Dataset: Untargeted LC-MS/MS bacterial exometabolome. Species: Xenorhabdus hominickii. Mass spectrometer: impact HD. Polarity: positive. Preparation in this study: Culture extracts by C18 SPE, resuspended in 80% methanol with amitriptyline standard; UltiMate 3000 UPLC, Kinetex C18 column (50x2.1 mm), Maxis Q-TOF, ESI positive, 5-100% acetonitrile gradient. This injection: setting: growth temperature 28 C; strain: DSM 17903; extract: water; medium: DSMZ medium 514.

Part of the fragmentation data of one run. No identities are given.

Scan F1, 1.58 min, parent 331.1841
Product m/z | relative abundance
72.030 | 0.11
86.014 | 0.02
104.991 | 0.21
116.029 | 0.05
127.048 | 0.03
129.064 | 0.22
130.065 | 0.02
141.067 | 0.02
149.026 | 1.00
150.029 | 0.07
152.973 | 0.02
157.064 | 0.04
173.060 | 0.03
175.078 | 0.06
189.059 | 0.02
194.972 | 0.06
212.985 | 0.02
281.086 | 0.02

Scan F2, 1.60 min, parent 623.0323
Product m/z | relative abundance
127.049 | 0.05
155.048 | 0.04
289.926 | 0.03
331.938 | 0.06
351.949 | 0.05
393.960 | 0.12
413.968 | 0.09
415.965 | 0.09
455.982 | 0.11
457.977 | 0.04
475.988 | 0.14
477.983 | 0.25
540.002 | 0.65
541.006 | 0.08
558.014 | 0.23
623.032 | 1.00

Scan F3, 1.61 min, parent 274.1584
Product m/z | relative abundance
70.013 | 0.04
72.030 | 0.44
98.932 | 0.06
116.031 | 0.09
116.947 | 0.06
129.065 | 1.00
130.069 | 0.08
132.922 | 0.25
134.961 | 0.03
150.935 | 0.22
152.974 | 0.03
156.052 | 0.04
157.061 | 0.06
168.949 | 0.06
173.956 | 0.07
175.993 | 0.03
184.046 | 0.11
202.060 | 0.06

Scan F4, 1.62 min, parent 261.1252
Product m/z | relative abundance
83.997 | 0.21
84.034 | 0.05
86.049 | 0.14
98.931 | 1.00
116.946 | 0.70
130.012 | 0.12
132.064 | 0.07
134.960 | 0.50
135.963 | 0.04
136.994 | 0.06
152.973 | 0.43
175.993 | 0.03
176.976 | 0.07
182.978 | 0.03
185.966 | 0.04
194.991 | 0.11
198.085 | 0.10
200.991 | 0.08

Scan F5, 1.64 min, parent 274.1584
Product m/z | relative abundance
72.030 | 0.49
83.996 | 0.04
84.032 | 0.04
98.931 | 0.15
116.029 | 0.17
116.948 | 0.11
118.027 | 0.04
129.064 | 1.00
130.066 | 0.08
132.921 | 0.07
136.040 | 0.08
150.934 | 0.32
156.048 | 0.10
168.049 | 0.04
168.947 | 0.07
184.048 | 0.06
185.045 | 0.04
209.956 | 0.05

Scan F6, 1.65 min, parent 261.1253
Product m/z | relative abundance
83.997 | 0.37
86.050 | 0.21
98.932 | 1.00
100.964 | 0.06
116.946 | 0.67
118.978 | 0.08
130.013 | 0.14
132.064 | 0.13
134.960 | 0.45
136.995 | 0.07
142.015 | 0.14
152.073 | 0.07
152.972 | 0.30
176.980 | 0.07
185.964 | 0.08
194.990 | 0.07
198.086 | 0.17
200.988 | 0.08

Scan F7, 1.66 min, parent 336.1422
Product m/z | relative abundance
67.998 | 0.02
86.013 | 0.37
87.016 | 0.02
103.011 | 0.04
114.014 | 0.01
120.041 | 0.67
121.045 | 0.05
131.013 | 0.01
132.028 | 0.01
189.059 | 1.00
190.062 | 0.07
233.105 | 0.01

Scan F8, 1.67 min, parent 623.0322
Product m/z | relative abundance
127.048 | 0.04
155.049 | 0.06
331.939 | 0.06
351.947 | 0.06
393.961 | 0.14
413.968 | 0.11
415.964 | 0.11
455.982 | 0.15
475.990 | 0.15
477.983 | 0.30
540.003 | 0.76
541.005 | 0.10
558.015 | 0.27
623.032 | 1.00

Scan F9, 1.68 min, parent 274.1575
Product m/z | relative abundance
72.031 | 0.63
84.035 | 0.07
98.931 | 0.20
107.010 | 0.09
116.946 | 0.20
129.064 | 1.00
130.067 | 0.07
132.920 | 0.18
136.038 | 0.11
143.044 | 0.06
150.935 | 0.11
152.978 | 0.07
157.064 | 0.13
167.939 | 0.17
168.948 | 0.06
184.047 | 0.15
191.947 | 0.08
192.951 | 0.06

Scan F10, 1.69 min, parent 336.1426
Product m/z | relative abundance
86.013 | 0.37
87.017 | 0.02
103.011 | 0.04
114.015 | 0.01
120.041 | 0.66
121.045 | 0.06
132.028 | 0.02
171.046 | 0.02
177.075 | 0.01
189.059 | 1.00
190.062 | 0.08
233.105 | 0.02
292.967 | 0.01

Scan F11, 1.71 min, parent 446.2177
Product m/z | relative abundance
70.013 | 0.07
86.013 | 0.37
86.050 | 0.25
129.065 | 0.10
141.065 | 0.07
143.047 | 0.49
143.083 | 0.72
145.024 | 0.12
148.026 | 0.17
171.047 | 0.61
171.082 | 0.26
173.023 | 0.05
187.044 | 0.09
189.060 | 0.33
205.056 | 0.21
258.088 | 0.18
276.101 | 1.00
277.105 | 0.09

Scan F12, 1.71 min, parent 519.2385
Product m/z | relative abundance
86.050 | 0.39
127.011 | 0.09
143.083 | 0.16
145.025 | 0.36
147.042 | 0.30
171.084 | 0.08
173.025 | 0.52
189.058 | 0.17
198.061 | 0.16
216.073 | 0.20
226.057 | 0.08
229.095 | 0.14
230.128 | 0.10
240.114 | 0.12
244.072 | 0.23
258.126 | 0.13
262.084 | 1.00
375.176 | 0.24

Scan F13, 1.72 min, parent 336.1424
Product m/z | relative abundance
86.013 | 0.42
87.016 | 0.02
103.011 | 0.04
114.014 | 0.02
120.041 | 0.71
121.045 | 0.07
132.029 | 0.02
171.046 | 0.01
189.059 | 1.00
190.062 | 0.09
233.107 | 0.02

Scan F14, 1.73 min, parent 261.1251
Product m/z | relative abundance
83.997 | 0.42
86.049 | 0.32
98.931 | 1.00
114.015 | 0.05
116.945 | 0.65
130.013 | 0.11
132.066 | 0.08
134.959 | 0.44
142.016 | 0.15
152.073 | 0.06
152.973 | 0.35
158.962 | 0.06
167.049 | 0.06
176.979 | 0.06
185.966 | 0.05
194.992 | 0.10
198.087 | 0.24
200.991 | 0.08

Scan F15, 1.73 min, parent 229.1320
Product m/z | relative abundance
70.012 | 0.16
83.998 | 0.27
86.048 | 0.38
104.991 | 0.08
116.030 | 1.00
127.048 | 0.05
138.055 | 0.13
148.938 | 0.06
150.933 | 0.08
155.084 | 0.09
175.991 | 0.07
180.995 | 0.07
183.084 | 0.22
214.996 | 0.05

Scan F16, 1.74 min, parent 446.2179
Product m/z | relative abundance
70.013 | 0.07
86.014 | 0.34
86.050 | 0.20
127.049 | 0.05
143.047 | 0.42
143.083 | 0.57
145.026 | 0.07
148.026 | 0.15
171.047 | 0.41
171.082 | 0.14
189.060 | 0.27
205.057 | 0.13
206.057 | 0.05
242.129 | 0.06
258.089 | 0.17
276.101 | 1.00
277.101 | 0.09
281.004 | 0.05

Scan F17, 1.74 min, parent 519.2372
Product m/z | relative abundance
86.050 | 0.38
143.083 | 0.15
145.027 | 0.45
147.042 | 0.38
173.026 | 0.54
174.027 | 0.08
189.060 | 0.18
192.062 | 0.08
198.059 | 0.14
216.074 | 0.12
226.061 | 0.12
244.071 | 0.26
258.126 | 0.10
262.084 | 1.00
263.085 | 0.10
286.124 | 0.11
375.178 | 0.24
519.235 | 0.12

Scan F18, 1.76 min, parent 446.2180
Product m/z | relative abundance
86.013 | 0.31
86.050 | 0.13
102.012 | 0.08
129.063 | 0.07
143.047 | 0.41
143.083 | 0.59
145.028 | 0.08
148.027 | 0.20
159.042 | 0.05
163.040 | 0.07
171.046 | 0.33
171.083 | 0.25
187.044 | 0.06
189.060 | 0.17
205.057 | 0.23
258.088 | 0.16
276.101 | 1.00
277.104 | 0.08

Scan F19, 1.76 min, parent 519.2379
Product m/z | relative abundance
86.050 | 0.58
90.008 | 0.13
127.012 | 0.25
143.083 | 0.13
145.027 | 0.57
147.043 | 0.34
171.046 | 0.11
173.026 | 0.64
189.060 | 0.21
198.062 | 0.20
216.072 | 0.11
229.095 | 0.21
244.072 | 0.44
258.126 | 0.22
262.083 | 1.00
263.086 | 0.18
375.178 | 0.34
519.239 | 0.10

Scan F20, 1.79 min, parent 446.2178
Product m/z | relative abundance
86.012 | 0.44
86.049 | 0.13
116.030 | 0.08
143.046 | 0.27
143.083 | 0.64
145.026 | 0.16
148.026 | 0.27
155.048 | 0.10
163.038 | 0.09
171.046 | 0.65
171.082 | 0.29
172.050 | 0.08
189.058 | 0.17
205.056 | 0.31
258.088 | 0.16
259.093 | 0.08
276.101 | 1.00
277.106 | 0.10

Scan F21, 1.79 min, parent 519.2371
Product m/z | relative abundance
86.049 | 0.59
127.011 | 0.19
145.026 | 0.56
147.041 | 0.20
173.025 | 0.46
183.086 | 0.09
189.058 | 0.11
198.060 | 0.13
216.075 | 0.10
229.099 | 0.14
240.110 | 0.12
244.072 | 0.24
258.122 | 0.15
262.085 | 1.00
263.086 | 0.10
286.123 | 0.10
375.179 | 0.14
519.239 | 0.09

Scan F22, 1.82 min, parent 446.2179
Product m/z | relative abundance
70.014 | 0.08
86.014 | 0.41
86.049 | 0.21
129.062 | 0.07
130.013 | 0.08
143.046 | 0.37
143.083 | 0.80
144.087 | 0.08
145.026 | 0.11
148.027 | 0.18
163.040 | 0.07
171.046 | 0.36
171.083 | 0.25
189.057 | 0.15
205.056 | 0.26
258.089 | 0.20
276.101 | 1.00
277.106 | 0.13

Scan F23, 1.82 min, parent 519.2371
Product m/z | relative abundance
86.049 | 0.60
87.054 | 0.15
127.014 | 0.38
143.082 | 0.14
145.027 | 0.63
147.043 | 0.37
171.083 | 0.13
173.026 | 0.63
189.058 | 0.12
198.059 | 0.25
216.072 | 0.19
244.070 | 0.48
258.124 | 0.25
262.085 | 1.00
263.087 | 0.23
286.126 | 0.19
357.166 | 0.15
375.177 | 0.24

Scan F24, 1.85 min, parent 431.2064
Product m/z | relative abundance
86.013 | 0.44
86.049 | 0.16
102.012 | 0.13
127.048 | 0.12
141.031 | 0.13
143.046 | 0.26
143.083 | 0.18
159.044 | 0.28
171.046 | 0.36
187.044 | 0.09
189.060 | 0.17
205.057 | 0.24
255.125 | 0.12
312.153 | 0.11
318.115 | 1.00
319.118 | 0.12
329.177 | 0.17
431.206 | 0.08

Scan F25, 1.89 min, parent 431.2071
Product m/z | relative abundance
86.013 | 0.28
86.050 | 0.12
102.011 | 0.19
141.030 | 0.19
143.046 | 0.31
143.083 | 0.21
148.027 | 0.13
155.047 | 0.11
159.043 | 0.23
171.047 | 0.46
187.045 | 0.12
189.058 | 0.22
205.058 | 0.20
255.123 | 0.12
318.116 | 1.00
319.118 | 0.17
329.178 | 0.23
330.183 | 0.10

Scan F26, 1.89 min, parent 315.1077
Product m/z | relative abundance
98.932 | 0.14
104.990 | 0.28
105.995 | 0.03
110.029 | 0.03
116.945 | 0.15
127.048 | 0.05
132.067 | 0.04
134.959 | 0.04
141.027 | 0.03
143.084 | 0.05
149.026 | 1.00
150.031 | 0.10
152.976 | 0.06
155.049 | 0.06
170.023 | 0.05
176.963 | 0.09
194.973 | 0.21
212.986 | 0.15

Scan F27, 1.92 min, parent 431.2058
Product m/z | relative abundance
70.013 | 0.18
86.012 | 0.37
86.049 | 0.11
102.012 | 0.26
141.031 | 0.26
143.047 | 0.33
143.084 | 0.18
155.050 | 0.12
159.043 | 0.44
171.046 | 0.40
187.043 | 0.25
189.059 | 0.34
205.055 | 0.26
255.125 | 0.24
312.153 | 0.17
318.116 | 1.00
319.119 | 0.14
329.179 | 0.30

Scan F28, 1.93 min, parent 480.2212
Product m/z | relative abundance
86.013 | 0.19
101.027 | 0.25
129.027 | 0.53
129.065 | 0.52
145.024 | 0.26
155.048 | 0.17
173.025 | 0.38
174.027 | 0.17
186.094 | 0.21
189.062 | 0.32
216.074 | 0.17
244.072 | 0.30
244.111 | 0.16
299.155 | 1.00
301.099 | 0.19
414.191 | 0.25
418.226 | 0.19
475.247 | 0.20

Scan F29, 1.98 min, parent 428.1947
Product m/z | relative abundance
70.014 | 0.15
86.013 | 0.18
102.012 | 0.35
127.049 | 0.20
141.031 | 0.40
155.048 | 0.24
159.045 | 1.00
169.030 | 0.14
171.046 | 0.15
187.043 | 0.51
189.059 | 0.53
244.072 | 0.13
255.124 | 0.23
278.130 | 0.41
312.151 | 0.29
318.115 | 0.55
329.180 | 0.53
330.181 | 0.16

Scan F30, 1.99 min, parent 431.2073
Product m/z | relative abundance
70.014 | 0.31
86.013 | 0.57
86.050 | 0.21
102.011 | 0.39
127.049 | 0.31
141.030 | 0.41
143.047 | 0.33
143.082 | 0.23
155.048 | 0.17
159.045 | 0.74
171.045 | 0.31
187.042 | 0.42
189.059 | 0.89
205.057 | 0.25
255.123 | 0.44
312.150 | 0.27
318.115 | 1.00
329.179 | 0.48

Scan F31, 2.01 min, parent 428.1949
Product m/z | relative abundance
86.013 | 0.16
102.012 | 0.42
127.049 | 0.24
141.030 | 0.57
155.049 | 0.25
159.044 | 1.00
171.046 | 0.19
175.089 | 0.15
187.044 | 0.47
189.059 | 0.89
199.080 | 0.17
244.071 | 0.17
255.124 | 0.29
278.131 | 0.40
284.107 | 0.18
312.149 | 0.30
318.116 | 0.48
329.179 | 0.72

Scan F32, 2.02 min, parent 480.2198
Product m/z | relative abundance
86.013 | 0.64
101.028 | 0.63
129.029 | 0.85
129.066 | 0.97
145.026 | 0.58
155.050 | 0.41
173.027 | 0.77
186.096 | 0.51
187.043 | 0.33
189.059 | 0.82
190.056 | 0.53
244.071 | 0.52
270.091 | 0.40
299.155 | 1.00
344.142 | 0.43
372.140 | 0.30
414.192 | 0.71
475.249 | 0.32

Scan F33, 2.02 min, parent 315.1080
Product m/z | relative abundance
86.013 | 0.03
98.930 | 0.21
104.991 | 0.40
112.045 | 0.03
116.946 | 0.19
129.065 | 0.03
130.015 | 0.03
134.960 | 0.11
141.067 | 0.06
149.025 | 1.00
150.029 | 0.11
152.974 | 0.12
170.026 | 0.04
176.961 | 0.09
194.972 | 0.27
212.987 | 0.09
231.080 | 0.03
292.969 | 0.11

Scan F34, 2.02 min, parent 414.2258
Product m/z | relative abundance
70.015 | 0.20
72.029 | 0.11
116.030 | 0.10
127.048 | 0.46
143.046 | 0.11
143.082 | 0.45
145.028 | 0.09
155.049 | 0.54
171.045 | 0.16
171.080 | 0.13
173.064 | 0.10
187.079 | 1.00
226.093 | 0.11
227.081 | 0.12
228.112 | 0.09
244.108 | 0.58
292.968 | 0.16
315.073 | 0.11

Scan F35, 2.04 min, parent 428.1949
Product m/z | relative abundance
86.013 | 0.12
86.050 | 0.13
102.013 | 0.26
127.050 | 0.14
141.031 | 0.49
155.048 | 0.25
159.044 | 0.78
160.050 | 0.11
187.043 | 0.38
189.059 | 1.00
227.079 | 0.13
244.071 | 0.12
255.124 | 0.20
272.154 | 0.11
278.134 | 0.24
312.151 | 0.19
318.114 | 0.33
329.179 | 0.67

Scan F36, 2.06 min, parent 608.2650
Product m/z | relative abundance
70.013 | 0.04
86.013 | 0.05
116.033 | 0.03
145.023 | 0.04
155.048 | 0.06
171.045 | 0.03
189.060 | 1.00
190.064 | 0.08
258.087 | 0.04
276.107 | 0.06
337.090 | 0.06
435.187 | 0.04
442.186 | 0.04
470.203 | 0.04
490.662 | 0.04
599.772 | 0.03
600.263 | 0.03
608.268 | 0.05

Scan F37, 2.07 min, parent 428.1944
Product m/z | relative abundance
70.014 | 0.13
86.049 | 0.13
102.011 | 0.22
127.048 | 0.12
141.030 | 0.27
155.047 | 0.17
159.045 | 0.59
169.031 | 0.09
171.046 | 0.08
187.043 | 0.30
189.059 | 1.00
190.061 | 0.09
227.078 | 0.07
255.124 | 0.14
278.130 | 0.18
312.152 | 0.13
318.118 | 0.10
329.180 | 0.46

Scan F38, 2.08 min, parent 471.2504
Product m/z | relative abundance
70.015 | 0.10
86.013 | 0.10
86.050 | 0.11
116.031 | 0.13
127.048 | 0.57
141.067 | 0.21
143.083 | 0.23
155.049 | 1.00
156.050 | 0.10
169.067 | 0.23
171.083 | 0.14
187.079 | 0.24
189.060 | 0.97
198.098 | 0.15
201.097 | 0.14
226.096 | 0.40
244.107 | 0.86
301.137 | 0.48

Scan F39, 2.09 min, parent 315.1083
Product m/z | relative abundance
84.033 | 0.04
98.931 | 0.15
104.991 | 0.33
105.997 | 0.05
116.947 | 0.10
134.959 | 0.06
143.085 | 0.03
149.025 | 1.00
150.030 | 0.12
150.935 | 0.03
152.973 | 0.09
158.972 | 0.04
176.960 | 0.09
177.959 | 0.03
178.992 | 0.04
194.974 | 0.14
212.986 | 0.10
292.969 | 0.04

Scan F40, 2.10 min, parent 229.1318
Product m/z | relative abundance
69.020 | 0.03
70.014 | 0.32
71.017 | 0.03
72.030 | 0.01
83.996 | 0.01
84.993 | 0.05
86.049 | 0.49
87.052 | 0.04
112.994 | 0.04
113.067 | 0.09
116.030 | 1.00
117.032 | 0.08
141.068 | 0.11
163.950 | 0.02
167.942 | 0.02
183.086 | 0.03
205.962 | 0.03
210.054 | 0.02

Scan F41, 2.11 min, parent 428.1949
Product m/z | relative abundance
86.014 | 0.14
86.050 | 0.15
102.012 | 0.20
127.049 | 0.13
141.029 | 0.25
155.048 | 0.19
159.044 | 0.48
160.047 | 0.07
171.047 | 0.09
187.043 | 0.27
189.059 | 1.00
199.082 | 0.08
255.124 | 0.12
272.150 | 0.08
278.133 | 0.20
312.151 | 0.11
329.179 | 0.40
330.185 | 0.09

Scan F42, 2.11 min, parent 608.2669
Product m/z | relative abundance
127.050 | 0.04
155.048 | 0.06
187.041 | 0.04
189.059 | 1.00
190.064 | 0.08
226.096 | 0.04
242.094 | 0.03
260.104 | 0.04
276.106 | 0.06
337.095 | 0.04
370.160 | 0.03
406.674 | 0.03
430.188 | 0.08
433.184 | 0.04
442.188 | 0.03
503.257 | 0.03
505.218 | 0.03
599.263 | 0.05

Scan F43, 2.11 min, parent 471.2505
Product m/z | relative abundance
70.013 | 0.16
86.013 | 0.14
127.048 | 0.68
129.064 | 0.11
143.047 | 0.12
143.082 | 0.16
155.049 | 1.00
169.066 | 0.16
171.082 | 0.13
183.083 | 0.11
187.080 | 0.21
189.060 | 0.62
198.097 | 0.16
211.082 | 0.12
226.097 | 0.40
244.108 | 0.73
245.109 | 0.11
301.134 | 0.40

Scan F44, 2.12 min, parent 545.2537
Product m/z | relative abundance
86.015 | 0.26
171.047 | 0.60
187.044 | 0.18
189.059 | 0.57
191.039 | 0.34
199.119 | 0.26
203.075 | 0.29
214.095 | 0.27
227.116 | 0.20
229.135 | 0.21
242.092 | 1.00
244.072 | 0.19
329.171 | 0.16
355.185 | 0.20
357.127 | 0.37
432.166 | 0.91
433.172 | 0.28
545.253 | 0.61

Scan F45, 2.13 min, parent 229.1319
Product m/z | relative abundance
69.018 | 0.04
70.014 | 0.26
84.033 | 0.01
84.993 | 0.03
86.049 | 0.52
87.054 | 0.02
98.015 | 0.03
104.992 | 0.02
112.994 | 0.03
113.067 | 0.13
116.030 | 1.00
117.035 | 0.07
141.067 | 0.24
142.069 | 0.04
149.025 | 0.01
169.068 | 0.03
211.081 | 0.02
229.134 | 0.01

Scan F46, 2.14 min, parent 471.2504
Product m/z | relative abundance
70.015 | 0.16
86.014 | 0.16
127.049 | 0.75
141.066 | 0.18
143.082 | 0.16
155.049 | 1.00
156.049 | 0.11
169.066 | 0.21
171.046 | 0.17
171.083 | 0.11
173.024 | 0.14
183.084 | 0.13
187.079 | 0.29
189.059 | 0.62
201.096 | 0.15
226.096 | 0.39
244.108 | 0.63
301.136 | 0.41

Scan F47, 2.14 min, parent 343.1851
Product m/z | relative abundance
70.014 | 0.23
72.029 | 0.06
86.012 | 0.07
86.050 | 0.08
104.990 | 0.12
127.049 | 1.00
128.051 | 0.13
155.048 | 0.81
156.050 | 0.07
163.044 | 0.18
171.045 | 0.07
183.121 | 0.11
184.128 | 0.05
201.099 | 0.05
231.074 | 0.06
303.072 | 0.24
304.074 | 0.05
321.080 | 0.05

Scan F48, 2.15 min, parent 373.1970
Product m/z | relative abundance
70.014 | 0.19
83.996 | 0.13
86.013 | 0.42
86.049 | 0.62
101.027 | 0.09
102.014 | 0.20
110.029 | 0.25
129.030 | 0.10
129.065 | 0.10
132.029 | 1.00
143.045 | 0.33
147.044 | 0.14
152.973 | 0.13
171.048 | 0.23
187.043 | 0.11
195.061 | 0.11
201.100 | 0.09
260.103 | 0.53

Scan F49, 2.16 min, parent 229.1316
Product m/z | relative abundance
69.016 | 0.02
70.014 | 0.41
71.017 | 0.03
84.993 | 0.12
86.049 | 0.58
87.052 | 0.02
98.006 | 0.02
104.990 | 0.03
112.996 | 0.07
113.066 | 0.29
114.069 | 0.02
116.030 | 1.00
117.031 | 0.05
141.067 | 0.40
142.072 | 0.02
152.974 | 0.02
169.066 | 0.02
211.083 | 0.02

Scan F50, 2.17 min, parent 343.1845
Product m/z | relative abundance
70.014 | 0.33
86.049 | 0.12
104.991 | 0.08
116.032 | 0.06
127.049 | 1.00
128.029 | 0.04
128.053 | 0.09
129.064 | 0.06
141.070 | 0.04
155.048 | 0.78
156.051 | 0.06
163.044 | 0.13
183.120 | 0.27
184.127 | 0.05
240.150 | 0.07
286.159 | 0.07
303.070 | 0.22
321.081 | 0.05

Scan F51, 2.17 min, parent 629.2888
Product m/z | relative abundance
70.013 | 0.13
101.027 | 0.18
127.050 | 0.21
155.049 | 0.58
169.103 | 0.40
189.060 | 0.26
190.057 | 0.13
197.101 | 0.30
226.133 | 0.21
254.128 | 0.19
266.095 | 0.14
272.143 | 1.00
286.122 | 0.30
329.167 | 0.54
337.175 | 0.37
358.123 | 0.20
554.261 | 0.21
629.289 | 0.25

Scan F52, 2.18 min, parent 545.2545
Product m/z | relative abundance
70.015 | 0.16
86.013 | 0.22
86.049 | 0.17
143.045 | 0.31
155.048 | 0.16
171.046 | 0.50
187.044 | 0.19
189.058 | 0.49
191.039 | 0.32
199.118 | 0.17
214.093 | 0.18
242.091 | 0.58
243.095 | 0.18
284.142 | 0.17
357.130 | 0.35
432.166 | 1.00
433.170 | 0.22
545.254 | 0.45

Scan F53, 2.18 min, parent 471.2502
Product m/z | relative abundance
86.013 | 0.27
86.049 | 0.12
116.029 | 0.15
127.049 | 0.69
141.068 | 0.17
143.045 | 0.17
143.083 | 0.28
155.048 | 0.70
169.066 | 0.24
171.047 | 0.14
171.082 | 0.15
187.079 | 0.34
189.060 | 1.00
201.096 | 0.14
226.095 | 0.30
242.092 | 0.13
244.109 | 0.76
301.136 | 0.38

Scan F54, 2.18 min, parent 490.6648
Product m/z | relative abundance
70.014 | 0.07
86.013 | 0.32
129.066 | 0.09
143.047 | 0.07
143.082 | 0.09
159.043 | 0.08
171.046 | 0.36
187.042 | 0.11
189.059 | 0.97
190.063 | 0.10
205.057 | 0.13
217.056 | 0.07
318.116 | 1.00
319.119 | 0.16
360.099 | 0.07
371.112 | 0.11
383.124 | 0.09
490.664 | 0.40

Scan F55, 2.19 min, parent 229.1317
Product m/z | relative abundance
69.020 | 0.02
70.014 | 0.26
71.017 | 0.04
84.033 | 0.03
84.992 | 0.13
86.049 | 0.53
87.053 | 0.04
98.004 | 0.02
104.990 | 0.02
112.994 | 0.08
113.066 | 0.33
114.069 | 0.03
116.030 | 1.00
117.032 | 0.06
141.067 | 0.40
151.055 | 0.01
169.066 | 0.04
211.080 | 0.02

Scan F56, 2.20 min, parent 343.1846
Product m/z | relative abundance
70.014 | 0.20
84.033 | 0.03
86.050 | 0.06
104.992 | 0.04
115.049 | 0.04
127.048 | 1.00
128.051 | 0.06
129.066 | 0.07
155.048 | 0.64
156.051 | 0.04
163.044 | 0.07
173.062 | 0.03
183.120 | 0.15
189.097 | 0.05
211.119 | 0.05
286.159 | 0.05
303.071 | 0.12
321.083 | 0.05

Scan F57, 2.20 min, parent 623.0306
Product m/z | relative abundance
331.939 | 0.07
351.948 | 0.05
393.959 | 0.13
413.971 | 0.09
415.963 | 0.09
455.980 | 0.11
475.989 | 0.13
477.984 | 0.28
540.003 | 0.80
541.006 | 0.08
558.015 | 0.24
623.031 | 1.00

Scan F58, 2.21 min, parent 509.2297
Product m/z | relative abundance
86.049 | 1.00
127.011 | 0.25
145.026 | 0.27
171.044 | 0.17
171.081 | 0.17
173.027 | 0.36
173.062 | 0.20
189.059 | 0.27
201.099 | 0.37
258.125 | 0.19
286.122 | 0.19
310.137 | 0.18
328.146 | 0.17
338.141 | 0.16
345.175 | 0.32
357.652 | 0.26
442.199 | 0.24
489.242 | 0.40

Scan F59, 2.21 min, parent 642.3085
Product m/z | relative abundance
102.012 | 0.06
155.048 | 0.11
157.063 | 0.05
171.046 | 0.14
187.080 | 0.64
188.084 | 0.06
213.099 | 0.08
243.077 | 0.05
244.109 | 0.27
260.103 | 0.06
268.112 | 0.06
286.122 | 0.10
357.165 | 1.00
358.168 | 0.22
454.224 | 0.06
456.204 | 0.07
640.300 | 0.06
642.310 | 0.21

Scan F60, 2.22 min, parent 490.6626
Product m/z | relative abundance
86.013 | 0.17
86.050 | 0.05
129.065 | 0.05
143.046 | 0.13
143.082 | 0.11
148.027 | 0.04
171.045 | 0.24
187.043 | 0.06
187.079 | 0.05
189.059 | 0.41
190.063 | 0.05
205.056 | 0.11
217.058 | 0.04
245.058 | 0.04
318.115 | 1.00
319.118 | 0.19
329.172 | 0.05
490.665 | 0.13
